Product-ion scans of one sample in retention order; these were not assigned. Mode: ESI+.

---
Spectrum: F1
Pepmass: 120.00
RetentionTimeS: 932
mz: [55.054,58.065,59.049,59.061,59.073,60.045,91.059,98.987,100.079,118.086]
intensity: [23,100,53,23,74,48,26,28,36,52]

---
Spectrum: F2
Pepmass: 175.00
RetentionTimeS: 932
mz: [55.054,62.929,64.927,65.039,91.059,95.053,105.035,118.086,138.993,140.991]
intensity: [25,79,37,23,25,32,35,51,100,44]

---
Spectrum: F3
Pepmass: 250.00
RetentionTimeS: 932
mz: [59.061,65.039,79.059,81.077,91.059,128.953,151.112,179.993,209.153,219.174]
intensity: [55,51,73,100,93,55,47,55,95,87]

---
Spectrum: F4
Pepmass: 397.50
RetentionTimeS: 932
mz: [59.061,69.070,91.059,114.091,119.049,128.953,176.024,216.123,333.103,334.106]
intensity: [100,10,12,16,15,21,10,17,52,10]

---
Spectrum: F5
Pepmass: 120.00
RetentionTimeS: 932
mz: [55.054,58.065,59.049,59.073,60.045,91.059,98.987,100.079,105.035,118.086]
intensity: [27,100,71,71,59,35,31,40,25,54]

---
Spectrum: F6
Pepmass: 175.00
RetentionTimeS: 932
mz: [55.054,62.929,65.039,83.093,91.059,95.053,105.035,118.086,138.993,140.991]
intensity: [34,70,33,32,35,46,61,57,100,47]

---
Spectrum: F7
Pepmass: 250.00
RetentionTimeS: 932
mz: [55.054,65.039,79.059,81.077,91.059,119.049,128.953,179.993,209.153,219.174]
intensity: [39,60,61,81,100,86,53,58,66,70]

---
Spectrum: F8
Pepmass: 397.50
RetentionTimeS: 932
mz: [59.061,91.059,99.047,114.091,119.049,128.953,176.024,216.123,333.103,334.106]
intensity: [100,18,13,16,29,20,14,23,78,15]

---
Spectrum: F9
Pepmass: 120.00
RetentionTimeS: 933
mz: [55.054,58.065,59.049,59.073,60.045,91.059,98.987,100.079,105.035,118.086]
intensity: [34,96,100,69,71,54,42,57,33,54]

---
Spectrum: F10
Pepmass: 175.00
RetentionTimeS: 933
mz: [55.054,62.929,64.927,65.039,91.059,95.053,105.035,118.086,138.993,140.991]
intensity: [31,76,36,31,32,42,50,40,100,43]

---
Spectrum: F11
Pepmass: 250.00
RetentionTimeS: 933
mz: [65.039,79.059,81.077,91.059,119.049,128.953,179.993,209.153,219.174,225.043]
intensity: [49,39,54,84,100,35,38,40,51,31]

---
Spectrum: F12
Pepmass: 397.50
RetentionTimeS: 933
mz: [59.061,91.059,99.047,114.091,119.049,128.953,176.024,216.123,333.103,334.106]
intensity: [70,19,11,13,34,16,18,21,100,19]

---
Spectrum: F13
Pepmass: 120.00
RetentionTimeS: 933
mz: [55.054,58.065,59.049,59.073,60.045,62.929,91.059,98.987,100.079,118.086]
intensity: [42,100,96,79,80,32,68,45,56,49]

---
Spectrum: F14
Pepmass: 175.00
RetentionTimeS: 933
mz: [55.054,62.929,64.927,65.039,91.059,95.053,105.035,118.086,136.021,138.993]
intensity: [46,100,48,43,50,56,69,46,44,75]

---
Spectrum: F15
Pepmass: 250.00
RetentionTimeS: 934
mz: [65.039,79.059,81.077,91.059,119.049,128.953,179.993,209.154,219.174,225.043]
intensity: [50,36,47,87,100,34,40,31,52,30]

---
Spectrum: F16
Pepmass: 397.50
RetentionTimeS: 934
mz: [59.061,91.059,114.091,119.049,128.953,176.024,184.037,216.123,333.103,334.106]
intensity: [52,16,10,29,12,19,10,13,100,20]

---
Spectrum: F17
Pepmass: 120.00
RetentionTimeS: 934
mz: [55.054,58.065,59.049,59.073,60.045,65.039,91.059,98.987,100.079,118.086]
intensity: [40,91,100,68,82,30,70,47,63,52]

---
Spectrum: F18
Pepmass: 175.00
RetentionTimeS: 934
mz: [55.054,62.929,65.039,83.093,91.059,95.053,105.035,118.086,138.993,140.991]
intensity: [38,74,35,36,40,41,60,39,100,44]

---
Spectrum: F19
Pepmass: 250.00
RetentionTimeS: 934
mz: [65.039,79.059,81.077,91.059,95.053,119.049,128.953,179.993,219.174,225.043]
intensity: [56,38,48,97,28,100,37,40,55,30]

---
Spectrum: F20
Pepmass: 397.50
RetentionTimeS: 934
mz: [59.061,91.059,114.091,119.049,128.953,176.024,184.037,216.123,333.103,334.106]
intensity: [38,10,7,19,9,16,10,8,100,19]

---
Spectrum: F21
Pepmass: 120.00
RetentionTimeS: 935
mz: [55.054,58.065,59.049,59.073,60.045,91.059,95.053,98.987,100.079,118.086]
intensity: [40,100,98,73,79,62,32,46,66,56]

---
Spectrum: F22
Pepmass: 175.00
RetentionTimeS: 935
mz: [55.054,62.929,65.039,91.059,95.053,105.035,118.086,136.021,138.993,140.991]
intensity: [36,56,34,41,39,51,37,34,100,42]

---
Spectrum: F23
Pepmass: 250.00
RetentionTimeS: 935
mz: [55.054,65.039,79.059,81.077,91.059,119.049,128.953,179.993,219.174,225.043]
intensity: [34,64,45,51,100,95,43,44,70,35]

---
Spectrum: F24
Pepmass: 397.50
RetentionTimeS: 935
mz: [59.061,91.059,119.049,128.953,143.010,156.018,176.024,184.037,333.103,334.106]
intensity: [33,7,12,8,7,8,18,9,100,20]

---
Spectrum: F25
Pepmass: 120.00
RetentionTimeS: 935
mz: [55.054,58.065,59.049,59.073,60.045,62.929,91.059,98.987,100.079,118.086]
intensity: [37,100,81,76,70,35,51,44,49,55]

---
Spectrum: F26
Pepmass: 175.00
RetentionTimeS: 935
mz: [55.054,62.929,64.927,65.039,91.059,95.053,105.035,118.086,138.993,140.991]
intensity: [37,69,31,37,39,38,49,38,100,45]

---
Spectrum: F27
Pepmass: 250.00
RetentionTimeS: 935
mz: [65.039,79.059,81.077,91.059,95.053,95.090,119.049,128.953,179.993,219.174]
intensity: [57,46,50,100,36,37,82,43,45,87]

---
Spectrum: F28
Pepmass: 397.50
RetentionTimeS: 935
mz: [59.061,114.091,119.049,128.953,143.010,156.018,176.024,184.037,333.103,334.106]
intensity: [26,5,7,6,7,7,17,10,100,19]

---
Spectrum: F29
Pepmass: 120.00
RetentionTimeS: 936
mz: [55.054,58.065,59.049,59.061,59.073,60.045,91.059,98.987,100.079,118.086]
intensity: [38,100,70,28,78,67,46,42,59,56]

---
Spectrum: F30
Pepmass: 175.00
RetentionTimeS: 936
mz: [55.054,62.929,64.927,65.039,91.059,95.053,105.035,118.086,138.993,140.991]
intensity: [34,68,32,30,34,33,41,41,100,41]

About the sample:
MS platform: Q Exactive HF-X
Study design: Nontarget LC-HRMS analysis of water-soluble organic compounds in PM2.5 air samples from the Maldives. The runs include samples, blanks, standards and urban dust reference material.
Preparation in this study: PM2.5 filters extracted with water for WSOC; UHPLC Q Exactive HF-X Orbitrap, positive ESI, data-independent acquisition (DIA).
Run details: run type: standard; extract: water (water-soluble organic compounds); material: retention time index standard mix
Data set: MCOH LC-Orbitrap HRMS ESI+ WSOC Dataset
Repository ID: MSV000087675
